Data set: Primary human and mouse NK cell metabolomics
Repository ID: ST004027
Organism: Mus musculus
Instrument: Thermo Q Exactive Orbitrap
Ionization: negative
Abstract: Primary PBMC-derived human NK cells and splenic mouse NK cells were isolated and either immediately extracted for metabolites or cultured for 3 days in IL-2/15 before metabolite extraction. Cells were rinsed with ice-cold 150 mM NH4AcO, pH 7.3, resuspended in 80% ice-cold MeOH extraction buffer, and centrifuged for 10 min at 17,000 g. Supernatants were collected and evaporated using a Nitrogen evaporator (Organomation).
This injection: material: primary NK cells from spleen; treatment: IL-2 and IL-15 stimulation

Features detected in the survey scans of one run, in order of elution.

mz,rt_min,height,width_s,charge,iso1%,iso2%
636.021,4.74,2.0e4,69,-,-,-
591.015,4.74,1.6e4,16,-,-,-
228.126,4.74,1.5e4,99,-,-,-
195.050,4.74,1.4e4,30,-,-,-
95.024,4.74,1.3e4,87,-,-,-
159.029,4.74,1.1e4,23,-,-,-
425.193,4.74,1.0e4,39,-,-,-
168.058,4.77,4.0e4,218,-,-,-
260.129,4.77,2.4e4,106,-,-,-
153.066,4.77,2.1e4,60,-,-,-
293.161,4.77,1.8e4,152,-,-,-
537.211,4.77,1.8e4,30,-,-,-
181.061,4.77,1.7e4,44,-,-,-
185.111,4.77,1.6e4,64,-,-,-
325.156,4.77,1.6e4,111,-,-,-
258.921,4.77,1.1e4,30,-,-,-
313.129,4.77,1.1e4,32,-,-,-
287.150,4.77,1.0e4,14,-,-,-
243.160,4.81,2.0e4,96,-,-,-
211.097,4.81,1.9e4,115,-,-,-
297.243,4.81,1.8e4,108,-,-,-
273.171,4.81,1.6e4,28,-,-,-
166.112,4.81,1.5e4,117,-,-,-
264.117,4.81,1.0e4,16,-,-,-
450.020,4.85,2.4e4,62,-,-,-
155.996,4.85,2.2e4,99,-,-,-
317.197,4.85,1.9e4,87,-,-,-
503.207,4.85,1.3e4,58,-,-,-
269.139,4.85,1.2e4,44,-,-,-
312.972,4.85,1.1e4,18,-,-,-
321.155,4.89,4.3e4,85,-,-,-
184.952,4.89,4.1e4,48,-,-,-
481.020,4.89,3.6e4,39,-,-,-
373.186,4.89,1.7e4,142,-,-,-
264.161,4.89,1.3e4,60,-,-,-
246.981,4.89,1.2e4,11,-,-,-
221.154,4.89,9.9e3,18,-,-,-
375.202,4.93,4.3e4,11,-,-,-
147.011,4.93,2.4e4,112,-,-,-
110.071,4.93,1.8e4,76,-,-,-
220.146,4.93,1.7e4,58,-,-,-
166.957,4.93,1.2e4,41,-,-,-
184.954,4.96,2.5e4,25,-,-,-
127.075,4.96,1.7e4,21,-,-,-
160.061,4.96,1.6e4,64,-,-,-
196.028,4.96,1.5e4,20,-,-,-
89.060,4.96,1.4e4,23,-,-,-
420.169,4.96,1.2e4,36,-,-,-
234.106,4.96,1.2e4,50,-,-,-
83.024,5.00,2.4e4,186,-,-,-
405.213,5.00,1.7e4,39,-,-,-
239.092,5.00,1.6e4,284,-,-,-
513.024,5.00,1.6e4,132,-,-,-
391.197,5.00,1.5e4,94,-,-,-
317.124,5.00,1.5e4,101,-,-,-
184.097,5.00,1.3e4,27,-,-,-
359.171,5.00,1.2e4,55,-,-,-
93.000,5.00,1.0e4,32,-,-,-
470.009,5.00,1.0e4,46,-,-,-
204.913,5.00,8.0e3,14,-,-,-
574.522,5.04,2.4e4,11,-,-,-
256.066,5.04,1.7e4,44,-,-,-
130.058,5.04,1.6e4,92,-,-,-
215.165,5.04,1.3e4,18,-,-,-
260.122,5.04,1.2e4,83,-,-,-
170.101,5.04,1.2e4,62,-,-,-
673.231,5.04,9.2e3,14,-,-,-
72.992,5.08,2.3e4,53,-,-,-
281.150,5.08,1.4e4,27,-,-,-
203.056,5.08,1.3e4,113,-,-,-
166.112,5.08,1.2e4,172,-,-,-
234.158,5.08,1.2e4,39,-,-,-
361.187,5.08,1.1e4,44,-,-,-
166.046,5.12,4.3e4,46,-,-,-
351.102,5.12,3.8e4,36,-,-,-
359.207,5.12,1.8e4,170,-,-,-
261.098,5.12,1.4e4,48,-,-,-
342.134,5.12,1.3e4,53,-,-,-
271.191,5.12,1.3e4,27,-,-,-
183.004,5.12,1.3e4,16,-,-,-
330.999,5.12,8.9e3,25,-,-,-
357.156,5.12,8.2e3,23,-,-,-
166.060,5.16,4.2e4,230,-,-,-
213.113,5.16,1.5e4,53,-,-,-
99.032,5.16,1.4e4,55,-,-,-
318.164,5.16,1.3e4,41,-,-,-
166.048,5.19,4.0e4,25,-,-,-
82.953,5.19,3.3e4,27,-,-,-
101.063,5.19,2.4e4,67,-,-,-
386.182,5.19,1.4e4,97,-,-,-
389.181,5.19,1.2e4,53,-,-,-
214.189,5.19,1.0e4,16,-,-,-
138.055,5.19,8.7e3,37,-,-,-
99.009,5.23,3.0e4,27,-,-,-
277.166,5.23,2.7e4,32,-,-,-
182.898,5.23,2.4e4,20,-,-,-
103.064,5.23,1.6e4,104,-,-,-
256.919,5.23,1.3e4,18,-,-,-
263.150,5.23,9.4e3,14,-,-,-
137.026,5.27,1.9e4,39,-,-,-
